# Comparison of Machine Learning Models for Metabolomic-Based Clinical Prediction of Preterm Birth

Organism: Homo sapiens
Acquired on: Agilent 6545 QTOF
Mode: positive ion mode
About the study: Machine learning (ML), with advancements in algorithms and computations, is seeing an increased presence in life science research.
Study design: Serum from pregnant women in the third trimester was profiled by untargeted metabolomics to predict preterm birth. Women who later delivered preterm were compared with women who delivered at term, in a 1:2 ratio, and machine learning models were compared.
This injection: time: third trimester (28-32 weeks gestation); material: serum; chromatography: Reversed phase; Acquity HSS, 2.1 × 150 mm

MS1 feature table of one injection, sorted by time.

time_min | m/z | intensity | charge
7.12 | 68.993 | 3.3e3 | -
7.12 | 667.422 | 2.9e3 | 1
7.12 | 219.099 | 9.1e2 | -
7.12 | 253.177 | 1.7e3 | 1
7.12 | 311.182 | 1.2e3 | -
7.12 | 123.080 | 6.2e2 | -
7.13 | 711.448 | 2.3e3 | -
7.13 | 585.269 | 1.4e3 | 1
7.13 | 623.396 | 3.0e3 | -
7.13 | 279.120 | 6.7e2 | -
7.13 | 255.156 | 6.1e2 | -
7.14 | 389.232 | 2.7e3 | 2
7.14 | 490.297 | 2.1e3 | -
7.14 | 367.219 | 1.8e3 | 2
7.15 | 263.125 | 2.0e3 | -
7.15 | 411.747 | 1.0e3 | 2
7.15 | 185.057 | 5.9e2 | -
7.16 | 145.065 | 1.5e3 | -
7.16 | 121.528 | 5.6e2 | -
7.16 | 423.199 | 1.8e3 | 1
7.16 | 755.474 | 1.2e3 | 1
7.16 | 117.069 | 8.8e2 | -
7.16 | 799.500 | 7.6e2 | 1
7.16 | 712.452 | 7.4e2 | -
7.16 | 386.754 | 5.7e2 | -
7.17 | 411.245 | 3.1e3 | 1
7.17 | 142.042 | 9.6e2 | -
7.17 | 433.259 | 2.7e3 | 2
7.18 | 243.136 | 5.8e2 | -
7.18 | 843.526 | 5.5e2 | -
7.18 | 587.309 | 2.6e3 | 1
7.18 | 329.104 | 2.3e3 | 1
7.18 | 239.164 | 2.0e3 | -
7.18 | 185.570 | 1.7e3 | 2
7.18 | 171.102 | 1.5e3 | -
7.18 | 328.096 | 1.1e3 | -
7.18 | 292.211 | 9.8e2 | -
7.18 | 430.780 | 9.4e2 | -
7.18 | 221.154 | 6.4e2 | -
7.18 | 203.094 | 6.3e2 | -
7.19 | 294.159 | 3.4e3 | 2
7.19 | 359.137 | 2.3e3 | -
7.19 | 263.161 | 2.2e3 | 1
7.19 | 320.183 | 1.6e3 | -
7.19 | 125.096 | 1.6e3 | -
7.19 | 603.280 | 6.6e2 | -
7.19 | 369.123 | 5.6e2 | -
7.19 | 169.594 | 5.2e2 | -
7.20 | 227.059 | 2.1e3 | -
7.20 | 408.767 | 8.7e2 | -
7.20 | 382.144 | 8.3e2 | -
7.20 | 373.219 | 2.3e3 | 1
7.20 | 301.198 | 1.6e3 | -
7.20 | 158.154 | 1.1e3 | -
7.20 | 315.134 | 7.2e2 | -
7.21 | 477.285 | 2.2e3 | 1
7.21 | 535.286 | 1.1e3 | 1
7.21 | 452.794 | 8.5e2 | 2
7.21 | 455.271 | 2.5e3 | 2
7.21 | 499.297 | 1.6e3 | -
7.21 | 380.279 | 7.0e2 | -
7.21 | 496.819 | 6.2e2 | 2
7.22 | 300.198 | 1.1e3 | -
7.22 | 461.193 | 5.2e2 | -
7.23 | 181.086 | 1.1e3 | -
7.23 | 477.786 | 1.0e3 | -
7.23 | 285.166 | 8.7e2 | -
7.23 | 521.311 | 1.3e3 | -
7.23 | 223.096 | 1.2e3 | -
7.23 | 466.314 | 8.6e2 | -
7.23 | 499.799 | 7.9e2 | -
7.24 | 488.300 | 9.3e2 | -
7.24 | 474.807 | 8.0e2 | -
7.24 | 390.225 | 6.3e2 | -
7.24 | 518.833 | 6.1e2 | 2
7.24 | 543.825 | 6.0e2 | -
7.24 | 478.351 | 1.4e3 | 1
7.24 | 217.120 | 1.3e3 | -
7.25 | 266.145 | 2.0e3 | 2
7.25 | 330.263 | 1.2e3 | -
7.25 | 521.812 | 6.5e2 | -
7.26 | 188.000 | 2.7e3 | -
7.26 | 238.634 | 1.6e3 | -
7.26 | 150.072 | 1.2e3 | -
7.26 | 543.323 | 8.4e2 | -
7.26 | 339.177 | 8.1e2 | -
7.26 | 565.346 | 7.4e2 | -
7.26 | 248.117 | 6.4e2 | -
7.26 | 175.080 | 6.4e2 | -
7.26 | 361.161 | 6.2e2 | -
7.26 | 375.220 | 5.9e2 | -
7.26 | 131.001 | 2.6e3 | -
7.26 | 127.112 | 2.5e3 | -
7.26 | 347.208 | 1.9e3 | 2
7.26 | 291.156 | 1.5e3 | 1
7.26 | 172.028 | 1.3e3 | -
7.26 | 320.101 | 1.3e3 | -
7.26 | 57.069 | 1.2e3 | -
7.26 | 170.083 | 1.1e3 | 2
7.26 | 319.083 | 5.8e2 | -
7.26 | 490.220 | 5.7e2 | -
7.27 | 219.159 | 3.1e3 | 1
7.27 | 241.141 | 2.6e3 | 1
7.27 | 185.154 | 1.7e3 | -
7.27 | 313.096 | 1.1e3 | -
7.27 | 246.119 | 8.8e2 | -
7.27 | 109.101 | 8.7e2 | -
7.27 | 521.262 | 7.3e2 | -
7.27 | 313.197 | 5.6e2 | -
7.27 | 345.223 | 2.1e3 | 1
7.27 | 309.166 | 1.4e3 | -
7.28 | 327.141 | 1.0e3 | -
7.28 | 209.114 | 9.3e2 | -
7.28 | 418.235 | 6.9e2 | -
7.29 | 445.276 | 2.2e3 | 1
7.29 | 484.274 | 5.4e2 | -
7.31 | 265.177 | 2.1e3 | -
7.31 | 219.174 | 8.6e2 | -
7.31 | 321.166 | 8.5e2 | -
7.31 | 428.321 | 6.8e2 | -
7.31 | 462.261 | 5.7e2 | 2
7.31 | 182.985 | 7.8e2 | -
7.32 | 247.130 | 8.3e2 | -
7.32 | 267.156 | 8.2e2 | -
7.32 | 91.504 | 8.3e2 | -
7.33 | 440.248 | 6.4e2 | -
7.33 | 472.346 | 5.3e2 | -
7.33 | 433.275 | 2.7e3 | 1
7.34 | 213.146 | 3.1e3 | 1
7.34 | 167.143 | 2.1e3 | -
7.34 | 477.301 | 1.9e3 | -
7.34 | 378.151 | 8.7e2 | -
7.35 | 351.177 | 1.4e3 | -
7.35 | 69.994 | 8.5e2 | -
7.35 | 123.116 | 7.4e2 | -
7.35 | 132.567 | 6.5e2 | -
7.36 | 105.033 | 1.9e3 | -
7.36 | 117.091 | 6.7e2 | -
7.36 | 279.193 | 5.4e2 | -
7.36 | 337.198 | 5.2e2 | -
7.36 | 499.229 | 2.7e3 | 1
7.36 | 277.083 | 7.6e2 | -
7.37 | 159.554 | 1.9e3 | -
7.37 | 323.079 | 1.4e3 | -
7.37 | 390.250 | 1.8e3 | 1
7.37 | 243.055 | 8.2e2 | -
7.37 | 355.143 | 7.2e2 | -
7.37 | 210.080 | 7.1e2 | -
7.37 | 216.097 | 7.0e2 | -
7.38 | 355.210 | 1.1e3 | -
7.38 | 226.052 | 1.0e3 | -
7.38 | 271.049 | 9.6e2 | -
7.38 | 206.089 | 6.8e2 | -
7.38 | 169.053 | 8.2e2 | -
7.39 | 296.255 | 1.1e3 | -
7.39 | 249.110 | 6.6e2 | -
7.39 | 87.044 | 1.1e3 | -
7.39 | 158.154 | 6.1e2 | -
7.39 | 222.170 | 5.8e2 | -
7.40 | 205.143 | 1.7e3 | -
7.40 | 342.263 | 1.8e3 | 1
7.40 | 332.182 | 1.2e3 | -
7.40 | 218.115 | 6.3e2 | -
7.40 | 402.169 | 5.4e2 | -
7.41 | 150.072 | 2.5e3 | 2
7.41 | 231.126 | 5.4e2 | -
7.42 | 563.245 | 9.7e2 | 1
7.42 | 237.109 | 9.3e2 | -
7.42 | 357.193 | 9.5e2 | -
7.42 | 299.146 | 7.6e2 | -
7.42 | 230.645 | 6.6e2 | -
7.43 | 248.117 | 2.0e3 | 2
7.43 | 513.231 | 1.0e3 | -
7.43 | 131.929 | 7.9e2 | -
7.43 | 129.057 | 6.4e2 | -
7.43 | 307.101 | 6.4e2 | -
7.43 | 356.195 | 1.2e3 | 2
7.43 | 230.248 | 1.1e3 | -
7.43 | 367.172 | 8.5e2 | -
7.43 | 140.068 | 7.1e2 | -
7.43 | 488.225 | 6.0e2 | -
7.44 | 355.195 | 3.3e3 | 2
7.44 | 459.292 | 3.1e3 | 1
7.44 | 275.116 | 2.9e3 | 1
7.44 | 247.122 | 2.8e3 | -
7.44 | 339.219 | 2.7e3 | 2
7.44 | 365.125 | 2.6e3 | 1
7.44 | 461.268 | 2.5e3 | -
7.44 | 481.274 | 1.9e3 | 1
7.44 | 230.144 | 1.8e3 | -
7.44 | 388.088 | 1.2e3 | -
7.44 | 325.092 | 1.1e3 | -
7.44 | 183.069 | 1.0e3 | -
7.44 | 374.167 | 9.4e2 | -
7.44 | 366.181 | 9.4e2 | -
7.44 | 257.106 | 8.9e2 | -
7.44 | 373.664 | 7.5e2 | -
7.44 | 456.283 | 6.6e2 | 2
7.44 | 319.083 | 2.8e3 | -
7.44 | 371.098 | 2.2e3 | 1
